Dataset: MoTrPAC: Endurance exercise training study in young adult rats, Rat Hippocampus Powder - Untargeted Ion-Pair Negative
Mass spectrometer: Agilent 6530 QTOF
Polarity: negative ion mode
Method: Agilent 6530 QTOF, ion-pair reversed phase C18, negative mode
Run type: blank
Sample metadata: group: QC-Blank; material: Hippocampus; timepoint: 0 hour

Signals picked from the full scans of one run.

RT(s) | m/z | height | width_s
856 | 1033.004 | 1.6e3 | 4
856 | 1161.013 | 1.5e3 | 6
856 | 996.001 | 1.5e3 | 8
856 | 1067.002 | 1.4e3 | 5
856 | 976.007 | 1.4e3 | 15
856 | 986.016 | 1.3e3 | 8
856 | 991.013 | 1.3e3 | 7
856 | 910.978 | 1.3e3 | 9
856 | 970.998 | 1.2e3 | 6
856 | 914.011 | 1.1e3 | 10
856 | 938.998 | 1.1e3 | 6
856 | 964.007 | 1.0e3 | 5
856 | 908.016 | 9.2e2 | 6
856 | 884.021 | 6.9e2 | 7
857 | 1176.020 | 1.8e3 | 10
857 | 984.993 | 1.7e3 | 39
857 | 1068.023 | 1.7e3 | 6
857 | 1073.002 | 1.6e3 | 21
857 | 1041.006 | 1.6e3 | 6
857 | 1006.017 | 1.5e3 | 14
857 | 1192.029 | 1.5e3 | 5
857 | 1018.030 | 1.4e3 | 4
857 | 1048.024 | 1.4e3 | 5
857 | 1006.991 | 1.4e3 | 9
857 | 1013.001 | 1.4e3 | 6
857 | 974.017 | 1.3e3 | 5
857 | 996.991 | 1.3e3 | 10
857 | 948.010 | 1.2e3 | 30
857 | 947.000 | 1.1e3 | 14
857 | 100.930 | 8.4e2 | 4
857 | 898.014 | 8.1e2 | 9
858 | 1074.024 | 1.7e3 | 6
858 | 1159.011 | 1.7e3 | 10
858 | 1084.027 | 1.7e3 | 5
858 | 1103.014 | 1.7e3 | 11
858 | 1046.025 | 1.7e3 | 12
858 | 1072.027 | 1.6e3 | 10
858 | 1058.023 | 1.5e3 | 6
858 | 1064.022 | 1.5e3 | 6
858 | 1003.017 | 1.3e3 | 12
858 | 949.002 | 1.3e3 | 6
858 | 966.029 | 1.3e3 | 14
858 | 1029.008 | 1.2e3 | 6
858 | 959.004 | 1.2e3 | 20
858 | 941.005 | 1.1e3 | 5
858 | 595.980 | 1.0e3 | 5
858 | 989.011 | 1.0e3 | 8
858 | 553.989 | 1.0e3 | 6
858 | 889.011 | 9.7e2 | 10
858 | 913.011 | 9.0e2 | 8
858 | 904.986 | 7.8e2 | 13
858 | 558.276 | 6.7e2 | 7
859 | 1180.016 | 1.7e3 | 10
859 | 1078.010 | 1.7e3 | 7
859 | 1143.026 | 1.7e3 | 10
859 | 1060.021 | 1.6e3 | 23
859 | 1010.997 | 1.6e3 | 15
859 | 407.251 | 1.5e3 | 9
859 | 1050.032 | 1.5e3 | 9
859 | 1043.007 | 1.5e3 | 20
859 | 954.007 | 1.4e3 | 21
859 | 1021.022 | 1.4e3 | 10
859 | 918.994 | 1.3e3 | 8
859 | 546.254 | 1.1e3 | 13
859 | 390.297 | 1.1e3 | 10
859 | 936.016 | 1.1e3 | 13
859 | 931.001 | 9.9e2 | 20
859 | 926.997 | 9.3e2 | 13
859 | 938.003 | 9.1e2 | 9
859 | 547.247 | 8.9e2 | 7
859 | 900.017 | 6.7e2 | 8
860 | 1083.043 | 1.6e3 | 10
860 | 965.025 | 8.4e2 | 7
860 | 883.009 | 7.8e2 | 14
860 | 878.027 | 7.2e2 | 7
861 | 1145.046 | 1.6e3 | 8
861 | 1192.068 | 1.6e3 | 9
861 | 231.943 | 1.5e3 | 6
861 | 993.024 | 1.4e3 | 6
861 | 1161.048 | 1.4e3 | 8
861 | 1100.067 | 1.4e3 | 5
861 | 132.923 | 1.3e3 | 6
861 | 1019.036 | 1.3e3 | 9
861 | 570.321 | 1.1e3 | 9
861 | 945.003 | 9.5e2 | 7
861 | 956.037 | 9.5e2 | 7
861 | 632.285 | 7.4e2 | 10
862 | 960.007 | 1.5e3 | 21
862 | 1026.015 | 1.4e3 | 7
862 | 934.989 | 1.1e3 | 10
862 | 859.983 | 8.0e2 | 12
863 | 1102.019 | 1.7e3 | 21
863 | 1012.012 | 1.7e3 | 25
863 | 1035.009 | 1.5e3 | 19
863 | 1185.003 | 1.4e3 | 9
863 | 1045.019 | 1.4e3 | 9
863 | 1019.002 | 1.2e3 | 24
863 | 1000.031 | 1.2e3 | 11
863 | 141.015 | 1.2e3 | 22
863 | 962.007 | 1.2e3 | 6
